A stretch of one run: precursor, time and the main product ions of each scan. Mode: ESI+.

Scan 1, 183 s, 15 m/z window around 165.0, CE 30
mz,INTENSITY
51.941,18
55.935,22
56.943,23
61.011,20
72.045,17
72.938,44
84.960,100
89.071,22
90.948,60
102.971,27
104.964,42
108.958,22
109.065,20
116.966,29
119.951,16
122.974,42
123.080,19
123.945,25
130.982,34
132.959,55
139.035,17
144.997,19
150.969,29
153.051,18
155.030,22
157.009,31
159.014,35
163.039,35

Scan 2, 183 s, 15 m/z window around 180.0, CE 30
mz,INTENSITY
51.941,23
55.935,13
58.066,15
61.011,36
67.935,14
72.938,24
79.022,46
90.948,27
102.948,16
105.034,18
116.966,16
119.951,22
125.961,16
130.982,12
132.959,35
133.959,13
134.956,58
136.953,12
150.951,100
152.966,66
159.013,40
163.977,22
168.961,52
169.046,16
171.026,13
173.005,33
174.127,17
177.956,17

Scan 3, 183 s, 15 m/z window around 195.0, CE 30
mz,INTENSITY
51.941,15
58.066,39
72.937,18
74.097,49
84.960,35
86.060,16
89.060,59
90.948,23
91.055,16
95.086,14
105.070,15
107.086,14
132.958,25
135.044,62
150.951,21
157.011,17
163.977,33
169.046,18
173.005,25
177.054,17
177.956,32
180.984,15
183.062,26
185.006,19
186.937,20
187.021,33
189.001,14
194.117,100

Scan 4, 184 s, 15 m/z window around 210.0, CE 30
mz,INTENSITY
51.941,30
55.935,25
61.011,38
72.938,38
81.070,19
90.948,35
95.049,35
95.086,17
105.034,56
117.037,25
121.029,21
132.959,19
134.956,27
141.000,63
149.023,17
149.060,17
150.951,52
152.967,27
157.010,37
158.027,24
168.962,25
178.946,19
192.962,28
196.956,30
198.969,100
202.964,44
203.016,41
208.133,18

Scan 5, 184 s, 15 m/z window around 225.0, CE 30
mz,INTENSITY
51.941,9
53.039,12
58.066,29
60.081,8
72.938,8
79.055,17
81.070,11
84.960,23
90.948,9
90.977,9
91.054,17
93.070,49
95.049,28
105.034,11
105.070,8
119.049,13
121.065,17
141.000,20
159.013,10
165.054,38
178.122,9
192.962,22
196.933,9
219.047,17
222.112,27
224.128,100
224.927,24
225.130,14

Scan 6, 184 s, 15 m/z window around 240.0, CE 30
mz,INTENSITY
51.941,18
57.071,17
58.066,31
69.071,12
72.938,23
81.070,19
84.960,20
89.060,31
90.948,15
95.086,13
101.060,16
105.034,13
133.086,11
135.081,19
137.071,26
171.091,28
180.984,15
186.927,14
208.883,36
215.902,12
218.869,25
220.885,14
224.899,13
224.927,26
226.893,100
236.878,21
237.148,16
240.174,14

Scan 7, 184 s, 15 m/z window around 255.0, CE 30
mz,INTENSITY
51.941,6
59.050,22
72.938,3
101.060,38
150.951,4
178.946,4
196.956,7
218.868,6
222.128,12
236.143,6
250.144,43
251.148,7
252.174,100
253.178,22
254.190,6

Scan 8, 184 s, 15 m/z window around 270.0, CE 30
mz,INTENSITY
51.941,12
55.055,5
55.935,5
57.071,8
59.050,16
69.070,6
71.050,4
71.086,8
81.070,7
83.086,6
90.948,6
91.054,8
93.070,39
95.086,8
101.060,37
103.055,4
124.112,100
125.115,7
192.995,4
208.884,7
209.892,4
218.868,27
219.875,7
220.883,6
226.894,7
236.878,9
250.143,24
251.146,5

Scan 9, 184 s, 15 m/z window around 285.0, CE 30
mz,INTENSITY
51.941,14
59.050,23
67.055,11
69.070,8
72.938,10
81.070,17
83.086,11
85.077,35
89.060,24
93.070,38
95.086,15
101.060,62
105.070,14
109.101,8
124.112,100
137.071,9
149.023,10
198.149,22
208.883,12
218.868,35
219.871,9
220.885,14
226.894,14
236.878,11
238.131,12
282.217,75
283.220,14
283.262,23

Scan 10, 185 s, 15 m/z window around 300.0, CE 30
mz,INTENSITY
51.941,32
55.935,19
57.071,20
59.050,38
71.050,18
71.086,18
72.938,19
87.044,16
90.948,21
93.070,18
95.086,24
101.060,100
105.070,31
109.101,26
119.086,19
149.023,26
180.887,17
208.882,45
218.869,77
219.871,30
220.886,16
226.893,72
236.878,42
254.887,51
268.904,47
276.874,20
295.150,18
296.200,20

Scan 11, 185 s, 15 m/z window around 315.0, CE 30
mz,INTENSITY
59.050,17
68.998,4
72.938,4
75.027,10
77.042,7
81.070,9
93.037,8
95.086,6
101.060,30
105.070,5
111.008,9
130.065,6
137.023,5
139.050,15
144.081,7
153.018,32
165.018,10
174.058,4
183.029,5
212.118,8
217.050,11
218.121,7
218.869,5
245.045,19
273.038,11
301.036,5
314.186,100
315.188,19

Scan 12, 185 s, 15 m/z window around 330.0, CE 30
mz,INTENSITY
59.050,32
75.027,31
81.070,16
85.076,44
89.060,35
93.037,83
97.029,22
98.985,41
101.060,100
105.070,28
133.085,17
147.148,15
150.951,14
167.073,17
182.096,56
191.154,40
192.158,15
196.934,14
218.869,18
280.202,78
281.205,17
289.035,14
325.292,28
326.189,28
328.205,88
328.237,17
329.209,22
329.324,21

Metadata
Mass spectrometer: Thermo Q Exactive Orbitrap
Study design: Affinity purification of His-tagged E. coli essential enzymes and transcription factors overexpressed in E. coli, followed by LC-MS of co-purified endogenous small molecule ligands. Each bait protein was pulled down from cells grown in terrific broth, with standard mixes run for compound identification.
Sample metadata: run type: standard; material: small molecule standard mixes; method: positive ion mode, C18 reversed phase; chromatography: Reversed phase; Thermo Hypersil GOLD aQ C18 (100 x 2.1mm,1.9um); pulldowngroup: standards
Project: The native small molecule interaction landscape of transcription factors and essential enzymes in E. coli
